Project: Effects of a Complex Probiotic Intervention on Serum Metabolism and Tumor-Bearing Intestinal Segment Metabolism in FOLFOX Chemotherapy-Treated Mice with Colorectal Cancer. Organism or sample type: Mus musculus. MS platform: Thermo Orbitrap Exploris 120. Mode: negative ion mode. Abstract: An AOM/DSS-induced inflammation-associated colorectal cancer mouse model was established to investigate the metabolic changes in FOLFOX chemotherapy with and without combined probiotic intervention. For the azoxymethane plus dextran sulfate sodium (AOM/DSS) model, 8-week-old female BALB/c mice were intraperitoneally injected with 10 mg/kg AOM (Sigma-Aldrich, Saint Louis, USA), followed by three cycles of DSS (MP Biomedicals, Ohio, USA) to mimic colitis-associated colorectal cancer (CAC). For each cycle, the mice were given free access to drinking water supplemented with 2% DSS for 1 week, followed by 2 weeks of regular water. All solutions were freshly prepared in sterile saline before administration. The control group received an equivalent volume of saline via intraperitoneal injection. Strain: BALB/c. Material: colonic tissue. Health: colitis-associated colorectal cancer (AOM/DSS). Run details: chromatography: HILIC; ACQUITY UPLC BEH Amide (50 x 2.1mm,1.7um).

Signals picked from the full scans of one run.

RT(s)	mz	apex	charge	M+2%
200	215.039	1.1e6	-	-
200	75.008	1.1e6	-	-
200	564.036	1.1e6	-	-
200	87.008	1.1e6	-	-
200	283.112	1.1e6	-	-
200	263.096	1.0e6	-	-
200	234.046	1.0e6	-	-
200	562.057	9.6e5	-	-
200	155.001	9.5e5	-	-
200	591.022	9.1e5	1	-
200	622.078	8.9e5	1	-
200	191.019	8.8e5	-	-
200	696.987	8.7e5	1	-
200	155.020	7.8e5	-	-
200	281.107	7.4e5	-	-
200	246.108	7.4e5	-	-
200	821.000	7.3e5	1	-
200	129.019	7.2e5	-	-
200	152.044	7.0e5	-	-
200	482.034	6.8e5	-	-
200	196.993	6.3e5	-	-
200	99.008	5.9e5	-	-
200	663.497	5.6e5	-	-
200	179.037	5.5e5	-	-
200	810.045	5.5e5	-	-
200	615.990	5.5e5	1	-
200	94.980	5.3e5	-	-
200	704.081	5.2e5	-	-
200	119.016	5.1e5	-	-
200	147.029	4.9e5	-	-
200	778.990	4.8e5	1	-
200	675.477	4.6e5	2	-
200	752.004	4.6e5	-	-
200	154.036	4.3e5	-	-
200	716.479	4.3e5	-	-
200	231.027	4.3e5	-	-
200	180.990	4.2e5	-	-
200	668.021	4.2e5	-	-
200	122.022	4.2e5	-	-
200	634.476	4.1e5	-	-
200	580.504	4.1e5	-	-
200	715.036	4.1e5	1	-
200	593.474	4.0e5	-	-
200	173.008	4.0e5	-	-
200	586.018	3.9e5	-	-
200	750.023	3.8e5	-	-
200	892.048	3.7e5	-	-
200	903.002	3.6e5	-	-
200	670.001	3.6e5	-	-
200	745.500	3.6e5	-	-
200	704.499	3.3e5	-	-
200	158.009	3.1e5	-	-
200	166.983	3.0e5	-	-
200	644.059	2.9e5	-	-
200	171.027	2.6e5	-	-
200	182.031	2.5e5	-	-
200	274.039	2.5e5	-	-
200	645.467	2.4e5	-	-
200	635.990	2.4e5	-	-
200	604.466	2.4e5	-	-
200	646.456	2.4e5	-	-
200	71.014	2.3e5	-	-
200	810.462	2.3e5	-	-
200	916.008	2.3e5	-	-
200	133.014	2.2e5	-	-
200	1008.967	2.2e5	-	-
200	233.029	2.2e5	-	-
200	553.009	2.1e5	-	-
200	112.987	2.1e5	-	-
200	291.006	2.1e5	-	-
200	504.015	2.1e5	-	-
200	320.996	2.1e5	-	-
200	750.978	2.1e5	2	-
200	255.109	2.0e5	-	-
200	422.013	1.9e5	-	-
200	815.941	1.9e5	-	-
200	822.443	1.8e5	-	-
200	137.024	1.8e5	-	-
200	663.998	1.8e5	-	-
200	851.464	1.7e5	-	-
200	235.953	1.7e5	-	-
200	856.941	1.6e5	-	-
200	673.025	1.6e5	-	-
200	563.464	1.5e5	-	-
200	985.006	1.4e5	-	-
200	100.009	1.4e5	-	-
200	251.096	1.4e5	-	-
200	361.234	1.3e5	-	-
200	669.969	1.2e5	-	-
200	385.235	1.1e5	-	-
200	698.496	9.3e4	-	-
201	286.032	1.2e6	-	-
201	200.053	7.5e5	-	-
201	622.496	6.6e5	-	-
201	844.961	5.7e5	-	-
201	592.485	5.6e5	-	-
201	633.487	4.7e5	-	-
201	834.006	3.4e5	-	-
201	400.031	3.2e5	-	-
201	686.469	2.9e5	-	-
201	674.489	2.9e5	-	-
201	587.473	2.8e5	2	-
201	171.077	2.7e5	-	-
201	728.460	2.6e5	-	-
201	331.042	2.4e5	-	-
201	232.093	2.4e5	-	-
201	803.958	2.3e5	-	-
201	373.009	2.2e5	-	-
201	717.470	2.1e5	-	-
201	786.501	2.1e5	-	-
201	832.028	2.0e5	-	-
201	254.006	2.0e5	-	-
201	769.462	2.0e5	-	-
201	727.471	1.9e5	-	-
201	363.250	1.9e5	-	-
201	116.972	1.9e5	-	-
201	622.997	1.8e5	-	-
201	510.483	1.7e5	-	-
201	692.518	1.5e5	-	-
201	698.450	1.5e5	-	-
201	82.004	1.4e5	-	-
201	710.477	1.4e5	-	-
201	657.495	1.3e5	-	-
201	722.950	1.3e5	-	-
201	73.000	1.1e5	-	-
201	782.955	1.0e5	-	-
202	551.484	4.2e5	-	-
202	687.458	2.5e5	-	-
202	605.455	2.1e5	-	-
202	552.473	1.8e5	-	-
202	364.058	1.8e5	-	-
202	446.061	1.6e5	-	-
202	734.928	1.5e5	-	-
202	740.441	1.4e5	-	-
202	763.458	1.3e5	-	-
202	1032.929	9.2e4	-	-
202	618.949	6.2e5	-	-
202	606.968	6.0e5	2	-
202	692.936	4.7e5	-	-
202	191.066	3.2e5	-	-
202	671.931	2.9e5	-	-
202	599.454	2.8e5	2	-
202	628.474	2.6e5	-	-
202	688.973	2.6e5	-	-
202	950.925	2.2e5	-	-
202	640.455	2.1e5	-	-
202	681.456	2.0e5	-	-
202	908.914	1.7e5	1	-
202	693.437	1.7e5	-	-
202	616.493	1.7e5	2	-
202	525.467	1.5e5	-	-
202	693.927	1.4e5	-	-
202	595.489	1.4e5	-	-
202	534.491	1.2e5	-	-
202	839.903	9.8e4	-	-
203	565.966	7.9e5	-	-
203	704.916	7.1e5	-	-
203	786.919	6.5e5	1	-
203	504.969	5.9e5	-	-
203	802.951	3.9e5	-	-
203	131.034	3.1e5	-	-
203	712.932	2.3e5	-	-
203	826.911	2.3e5	1	-
203	575.492	1.9e5	-	-
203	660.452	1.4e5	-	-
203	769.879	1.2e5	-	-
203	777.900	1.0e5	-	-
204	220.118	8.2e5	-	-
204	536.946	4.9e5	-	-
204	630.929	3.1e5	-	-
204	131.046	2.9e5	-	-
204	475.948	2.4e5	-	-
204	560.907	2.2e5	-	-
204	642.910	2.1e5	-	-
204	675.896	2.1e5	-	-
204	757.899	2.0e5	-	-
204	634.894	2.0e5	-	-
204	683.911	1.9e5	-	-
204	654.889	1.4e5	-	-
204	570.433	1.3e5	-	-
204	517.451	1.2e5	-	-
204	695.892	1.2e5	-	-
204	580.903	1.1e5	-	-
204	706.895	1.1e5	-	-
204	916.844	9.4e4	-	-
204	639.953	7.1e5	-	-
204	85.029	5.7e5	-	-
204	720.948	4.1e5	-	-
204	745.917	2.8e5	-	-
204	728.877	2.8e5	-	-
204	146.082	2.4e5	-	-
204	347.032	1.8e5	-	-
204	100.985	1.8e5	-	-
204	270.941	1.6e5	-	-
204	652.927	1.1e5	-	-
204	392.936	1.1e5	-	-
204	765.916	1.0e5	-	-
204	787.420	9.5e4	-	-
204	552.891	9.5e4	-	-
205	368.975	1.2e6	1	-
205	622.913	6.9e5	1	-
205	610.933	6.0e5	-	-
205	569.931	5.7e5	-	-
205	651.934	5.4e5	-	-
205	577.945	5.2e5	-	-
205	142.995	4.1e5	-	-
205	868.923	3.6e5	-	-
205	663.915	3.5e5	-	-
205	589.927	3.5e5	-	-
205	483.964	3.2e5	-	-
205	658.972	3.1e5	-	-
205	774.938	2.9e5	-	-
205	566.468	2.3e5	-	-
205	507.925	2.2e5	-	-
205	646.875	2.0e5	-	-
205	705.912	1.7e5	-	-
205	593.893	1.5e5	-	-
205	974.887	1.3e5	-	-
205	474.939	1.2e5	-	-
205	828.913	1.1e5	-	-
205	600.440	1.1e5	-	-
205	706.405	9.8e4	-	-
205	672.433	9.8e4	-	-
205	764.448	9.1e4	-	-
206	516.950	1.1e6	1	-
206	121.029	1.0e6	-	-
206	286.972	8.1e5	-	-
206	557.951	7.9e5	1	-
206	434.947	6.4e5	-	-
206	638.945	6.0e5	-	-
206	524.965	5.7e5	-	-
206	204.970	4.6e5	-	-
206	528.930	4.5e5	-	-
206	352.944	3.5e5	-	-
206	540.911	3.5e5	-	-
206	581.912	3.5e5	-	-
206	556.942	2.9e5	-	-
206	548.926	2.8e5	-	-
206	744.909	2.4e5	-	-
206	810.881	2.3e5	-	-
206	495.944	2.2e5	-	-
206	558.452	2.2e5	2	-
206	662.906	2.1e5	-	-
206	716.897	1.9e5	-	-
206	601.907	1.9e5	-	-
206	505.471	1.8e5	-	-
206	892.884	1.8e5	-	-
206	487.928	1.7e5	-	-
206	611.435	1.5e5	-	-
206	144.975	1.4e5	-	-
206	694.423	1.4e5	-	-
206	529.431	1.3e5	-	-
206	463.967	1.3e5	-	-
206	576.971	1.3e5	-	-
206	623.415	1.0e5	2	-
206	664.416	9.8e4	-	-
206	659.920	9.7e4	-	-
206	546.472	2.7e5	-	-
206	249.996	2.7e5	-	-
206	329.986	2.1e5	-	-
206	740.974	1.7e5	-	-
206	145.970	1.7e5	-	-
206	764.935	1.6e5	-	-
206	798.900	1.3e5	-	-
206	537.447	1.2e5	-	-
206	845.962	1.2e5	-	-
206	631.431	1.1e5	-	-
207	763.959	2.0e5	-	-
207	573.954	1.7e5	-	-
207	653.421	1.5e5	-	-
207	641.441	1.4e5	-	-
207	585.934	1.4e5	-	-
207	577.918	1.4e5	-	-
207	619.951	1.2e5	-	-
207	202.082	1.2e5	-	-
207	682.443	1.2e5	-	-
207	329.248	1.1e5	-	-
207	687.876	1.1e5	-	-
207	679.918	1.1e5	-	-
207	544.933	1.0e5	-	-
207	676.961	1.0e5	-	-
207	700.918	1.0e5	-	-
207	629.461	1.0e5	-	-
207	624.402	9.8e4	-	-
207	804.953	9.3e4	-	-
207	241.093	9.1e4	-	-
208	101.980	5.0e5	-	-
208	156.027	3.5e5	-	-
208	565.938	1.6e5	-	-
208	626.936	1.5e5	-	-
208	232.093	1.3e5	-	-
208	618.919	1.1e5	-	-
208	670.462	1.0e5	-	-
208	712.899	9.7e4	-	-
208	602.974	9.3e4	-	-
208	647.940	1.6e5	-	-
208	309.039	1.4e5	-	-
208	524.937	1.0e5	-	-
209	305.044	4.1e5	-	-
209	243.123	2.8e5	-	-
209	161.056	2.1e5	-	-
209	606.939	1.9e5	-	-
209	614.927	1.8e5	-	-
209	688.939	1.4e5	-	-
209	532.954	1.2e5	-	-
209	614.956	1.2e5	-	-
209	655.957	1.0e5	-	-
209	649.007	1.0e5	-	-
210	672.969	3.3e5	-	-
210	472.002	2.4e5	-	-
210	194.905	2.4e5	-	-
210	696.930	2.0e5	-	-
210	594.958	1.5e5	-	-
210	635.960	1.4e5	2	-
210	567.004	1.2e5	-	-
210	754.973	1.1e5	-	-
210	667.937	9.7e4	-	-
210	606.997	9.6e4	-	-
210	590.966	5.0e5	1	-
210	508.963	4.1e5	-	-
210	389.999	3.3e5	-	-
210	116.928	2.6e5	-	-
210	548.955	2.6e5	-	-
210	495.963	2.1e5	-	-
210	429.991	2.1e5	-	-
210	164.038	2.0e5	-	-
210	413.960	1.6e5	-	-
210	218.077	1.5e5	-	-
210	778.933	1.3e5	-	-
210	712.965	1.2e5	-	-
210	248.998	1.2e5	-	-
210	654.920	1.2e5	-	-
210	307.996	1.1e5	-	-
210	453.952	1.1e5	-	-
210	86.024	9.5e4	-	-
210	532.926	9.2e4	-	-
211	150.030	1.0e6	-	-
211	101.024	9.3e5	-	-
211	426.960	3.7e5	-	-
211	105.037	3.3e5	-	-
211	204.033	2.4e5	-	-
211	466.952	2.0e5	-	-
211	320.055	2.0e5	-	-
211	347.989	1.7e5	-	-
211	577.969	1.6e5	-	-
211	511.995	1.5e5	-	-
211	529.036	1.2e5	-	-
211	148.970	1.1e5	-	-
211	659.975	1.0e5	-	-
212	308.097	3.6e5	-	-
212	301.043	2.3e5	-	-
212	384.949	1.4e5	-	-
212	390.100	1.1e5	-	-
212	228.098	1.1e5	-	-
212	545.013	9.3e4	-	-
212	225.994	9.1e4	-	-
212	161.045	7.7e5	-	-
212	202.082	1.5e5	-	-
213	249.046	1.1e6	-	-
213	167.043	1.1e6	-	-
213	313.112	1.1e6	1	-
213	391.070	1.1e6	1	-
213	473.073	1.0e6	1	-
213	413.051	9.2e5	1	-
213	309.067	8.5e5	1	-
213	331.049	8.0e5	1	-
213	495.054	6.8e5	1	-
213	579.037	4.8e5	1	-
213	555.075	4.4e5	1	-
213	661.039	4.3e5	1	-
213	371.041	3.7e5	-	-
213	497.034	3.6e5	-	-
213	577.057	3.4e5	1	-
213	127.051	3.3e5	-	-
213	477.117	3.1e5	-	-
213	559.120	2.7e5	-	-
213	395.114	2.6e5	-	-
213	601.018	2.5e5	-	-
213	637.078	2.3e5	-	-
213	499.099	2.3e5	-	-
213	289.038	2.3e5	-	-
213	743.042	2.2e5	-	-
213	519.015	2.2e5	-	-
213	429.025	2.1e5	-	-
213	683.022	2.0e5	-	-
213	581.102	1.9e5	-	-
213	417.097	1.6e5	-	-
213	665.084	1.6e5	-	-
213	476.047	1.5e5	-	-
213	641.123	1.5e5	-	-
213	347.022	1.5e5	-	-
213	747.087	1.4e5	-	-
213	286.101	1.3e5	-	-
213	453.044	1.3e5	-	-
213	719.081	1.2e5	-	-
213	677.013	1.2e5	-	-
213	416.026	1.1e5	-	-
213	767.003	1.1e5	-	-
213	265.020	1.1e5	-	-
213	498.030	1.1e5	-	-
